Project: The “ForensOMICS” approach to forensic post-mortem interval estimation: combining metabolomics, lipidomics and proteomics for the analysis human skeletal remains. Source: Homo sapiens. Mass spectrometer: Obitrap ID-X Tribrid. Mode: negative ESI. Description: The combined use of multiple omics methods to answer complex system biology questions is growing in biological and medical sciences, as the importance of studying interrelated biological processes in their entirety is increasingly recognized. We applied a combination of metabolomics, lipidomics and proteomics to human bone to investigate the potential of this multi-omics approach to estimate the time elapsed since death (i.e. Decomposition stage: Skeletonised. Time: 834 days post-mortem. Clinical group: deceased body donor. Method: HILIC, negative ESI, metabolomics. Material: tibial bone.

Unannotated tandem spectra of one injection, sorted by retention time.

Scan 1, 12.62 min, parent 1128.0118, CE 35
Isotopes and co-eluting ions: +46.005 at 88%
# Very strong [over 60%]
281.2469 / 1128.0105
# Strong [25 to 60%]
457.1277 / 701.1722 / 965.5937
# Medium [5 to 25%]
107.9229 / 115.1483 / 125.8685 / 149.8597 / 151.0232 / 182.1744 / 197.0208 / 230.8124 / 250.2152 / 252.8215

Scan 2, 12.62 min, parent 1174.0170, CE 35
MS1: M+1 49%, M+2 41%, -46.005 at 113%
# Very strong [over 60%]
1128.0092
# Strong [25 to 60%]
281.2466
# Medium [5 to 25%]
116.9023 / 122.9726 / 122.9894 / 229.2836 / 242.8290 / 259.1719 / 316.7621 / 541.9637 / 604.0108 / 875.3298

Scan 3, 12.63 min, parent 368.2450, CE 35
# Very strong [over 60%]
324.0916
# Strong [25 to 60%]
78.0754 / 105.9538 / 211.9466 / 224.0761 / 259.2548 / 282.2370 / 296.0976
# Medium [5 to 25%]
70.0460

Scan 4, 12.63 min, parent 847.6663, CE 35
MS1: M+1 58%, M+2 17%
# Very strong [over 60%]
669.5649
# Strong [25 to 60%]
627.5172 / 801.6613
# Medium [5 to 25%]
97.8729 / 123.1003 / 314.3599 / 369.1572 / 575.8425

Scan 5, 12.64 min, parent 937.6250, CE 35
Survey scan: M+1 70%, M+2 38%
# Very strong [over 60%]
892.6216
# Medium [5 to 25%]
123.0595 / 206.8502 / 327.1222 / 749.9401 / 760.5230
# Weak [up to 5%]
97.8708 / 109.0918 / 123.8630

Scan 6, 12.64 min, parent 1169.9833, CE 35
# Very strong [over 60%]
153.8302 / 255.2308 / 366.7279 / 387.3823 / 441.8773 / 547.7322 / 552.6448 / 575.9537 / 610.6619 / 1014.9258
# Strong [25 to 60%]
126.1179

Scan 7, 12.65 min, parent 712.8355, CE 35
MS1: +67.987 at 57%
# Very strong [over 60%]
304.9142
# Strong [25 to 60%]
174.9563
# Medium [5 to 25%]
109.9050 / 186.1953 / 266.1809 / 322.3088 / 369.7746 / 372.9017 / 440.8881 / 529.0424 / 664.0825

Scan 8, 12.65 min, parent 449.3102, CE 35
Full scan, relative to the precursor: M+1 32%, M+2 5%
# Very strong [over 60%]
69.9321 / 70.9521 / 140.8330 / 184.0641 / 232.1534 / 268.7129 / 438.5108

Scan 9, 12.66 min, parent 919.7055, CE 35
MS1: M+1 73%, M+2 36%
# Very strong [over 60%]
742.6066
# Strong [25 to 60%]
874.7029
# Medium [5 to 25%]
741.6047
# Weak [up to 5%]
149.1361 / 369.9454 / 525.1588 / 610.5103 / 628.5212 / 661.2523

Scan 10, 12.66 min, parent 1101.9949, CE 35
# Very strong [over 60%]
1055.8662
# Medium [5 to 25%]
255.2313 / 281.2464 / 1025.8175 / 1101.9950
# Weak [up to 5%]
119.0422 / 149.0860 / 149.8670 / 203.7701 / 210.8278 / 219.9674 / 297.1578 / 299.2568 / 303.8139 / 435.9529 / 588.7779 / 665.7825 / 801.5723 / 845.7599

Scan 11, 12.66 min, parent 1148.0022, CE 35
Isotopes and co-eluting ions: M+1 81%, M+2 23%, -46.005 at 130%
# Very strong [over 60%]
1102.9988
# Strong [25 to 60%]
255.2316
# Medium [5 to 25%]
110.9931 / 179.7802 / 189.1098 / 193.1230 / 210.7639 / 259.8528 / 265.8269 / 265.8511 / 289.2321 / 299.2577 / 337.2881 / 402.1438 / 563.5019 / 762.7153 / 780.5525 / 959.7983

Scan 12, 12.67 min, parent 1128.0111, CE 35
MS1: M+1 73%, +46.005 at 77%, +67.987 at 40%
# Very strong [over 60%]
281.2467 / 486.5417 / 805.9510 / 1128.0032
# Strong [25 to 60%]
118.1581 / 123.0958 / 160.1352 / 163.9334 / 197.1696 / 286.1208 / 375.3094 / 544.0612

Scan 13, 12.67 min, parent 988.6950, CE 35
# Very strong [over 60%]
942.7825
# Weak [up to 5%]
112.9848 / 121.9025 / 176.9157 / 192.2167 / 226.2168 / 483.3629

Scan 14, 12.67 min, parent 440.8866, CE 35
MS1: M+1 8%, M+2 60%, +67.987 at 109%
# Very strong [over 60%]
174.9551 / 304.9124
# Strong [25 to 60%]
146.9603
# Medium [5 to 25%]
142.1564
# Weak [up to 5%]
85.9759 / 86.8620

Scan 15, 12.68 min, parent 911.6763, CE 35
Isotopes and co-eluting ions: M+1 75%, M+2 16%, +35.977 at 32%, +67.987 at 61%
# Very strong [over 60%]
123.0630 / 212.1835 / 231.1619 / 260.0425 / 279.0250 / 376.7810 / 420.8414 / 507.4374 / 618.1135 / 621.7272
# Strong [25 to 60%]
100.1150 / 129.1450

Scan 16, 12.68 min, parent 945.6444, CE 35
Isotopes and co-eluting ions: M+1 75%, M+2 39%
# Very strong [over 60%]
112.9849 / 630.7814
# Strong [25 to 60%]
127.0852 / 163.1764 / 246.2691 / 429.8969 / 482.1202 / 533.6920

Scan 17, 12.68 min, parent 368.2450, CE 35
# Very strong [over 60%]
296.0966 / 324.0911
# Strong [25 to 60%]
152.8839

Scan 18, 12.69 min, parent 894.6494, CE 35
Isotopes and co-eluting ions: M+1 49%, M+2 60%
# Very strong [over 60%]
110.8930 / 147.9142 / 174.0340 / 182.1278 / 195.9815 / 214.1816 / 226.8418 / 361.1622 / 602.1976 / 603.5219 / 687.3727 / 706.1469 / 761.2820

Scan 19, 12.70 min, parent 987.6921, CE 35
# Very strong [over 60%]
941.7789
# Weak [up to 5%]
99.1292 / 102.9560 / 103.9287 / 112.9848 / 116.8777 / 199.8068 / 200.1823 / 363.1813 / 448.3416 / 505.7831 / 555.5336 / 663.1870 / 687.4805 / 700.1469 / 807.3545

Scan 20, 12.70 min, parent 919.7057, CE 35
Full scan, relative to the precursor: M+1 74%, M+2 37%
# Very strong [over 60%]
742.6066
# Strong [25 to 60%]
874.7025
# Medium [5 to 25%]
741.6048
# Weak [up to 5%]
609.5065 / 610.5091 / 627.5217 / 628.5234 / 657.3637 / 760.6171 / 876.0568

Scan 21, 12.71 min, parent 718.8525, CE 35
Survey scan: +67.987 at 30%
# Very strong [over 60%]
174.9562
# Strong [25 to 60%]
242.9430 / 310.9305 / 672.3676
# Medium [5 to 25%]
122.9178 / 122.9234 / 217.9463 / 314.0045 / 398.4241

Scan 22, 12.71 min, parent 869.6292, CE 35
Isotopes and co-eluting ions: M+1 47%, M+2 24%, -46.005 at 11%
# Very strong [over 60%]
151.8890 / 169.0267 / 209.9040 / 216.8875 / 290.7756 / 343.9723 / 427.8058 / 566.7195 / 726.7621 / 858.4850
# Strong [25 to 60%]
94.9577 / 117.0284

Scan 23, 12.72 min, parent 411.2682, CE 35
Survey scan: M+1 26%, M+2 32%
# Very strong [over 60%]
78.9184
# Strong [25 to 60%]
66.0072 / 69.9107 / 158.8699 / 251.9303 / 309.8840

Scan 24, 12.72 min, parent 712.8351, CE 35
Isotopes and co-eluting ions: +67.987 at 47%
# Very strong [over 60%]
174.9562 / 304.9146
# Medium [5 to 25%]
203.1760 / 206.9768 / 209.0195 / 213.9887 / 298.9572 / 304.2299 / 372.9042

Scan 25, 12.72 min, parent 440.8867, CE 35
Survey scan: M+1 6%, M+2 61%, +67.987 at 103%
# Very strong [over 60%]
174.9551 / 304.9125
# Strong [25 to 60%]
146.9604
# Weak [up to 5%]
86.8748 / 123.1283 / 126.9055 / 216.1938

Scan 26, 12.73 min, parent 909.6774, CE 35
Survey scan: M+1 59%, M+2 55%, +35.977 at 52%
# Very strong [over 60%]
187.9036 / 195.1794 / 261.8440 / 382.1833 / 416.2109 / 494.9312 / 498.8461 / 506.2839 / 550.5395 / 659.1443 / 800.5375

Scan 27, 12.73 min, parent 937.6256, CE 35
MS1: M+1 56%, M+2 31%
# Very strong [over 60%]
892.6227
# Medium [5 to 25%]
106.0612 / 106.1425 / 109.9501 / 122.1378 / 123.0179 / 356.2247 / 760.5259 / 876.5877
# Weak [up to 5%]
99.0415

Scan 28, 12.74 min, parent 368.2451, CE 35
# Very strong [over 60%]
324.0910
# Strong [25 to 60%]
99.9359 / 179.0178 / 224.0762 / 296.0965 / 313.2465 / 328.2461

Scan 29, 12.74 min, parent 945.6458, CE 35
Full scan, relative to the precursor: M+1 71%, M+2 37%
# Very strong [over 60%]
112.9849
# Strong [25 to 60%]
357.9367 / 686.9833 / 795.9026
# Medium [5 to 25%]
98.0039 / 108.9766 / 113.0196 / 153.1032

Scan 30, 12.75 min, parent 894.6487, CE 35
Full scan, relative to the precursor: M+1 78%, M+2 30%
# Very strong [over 60%]
593.4727 / 759.5236 / 849.5701
# Strong [25 to 60%]
101.0781 / 102.0707 / 116.1234 / 163.1763 / 170.9397 / 197.8506 / 325.7341
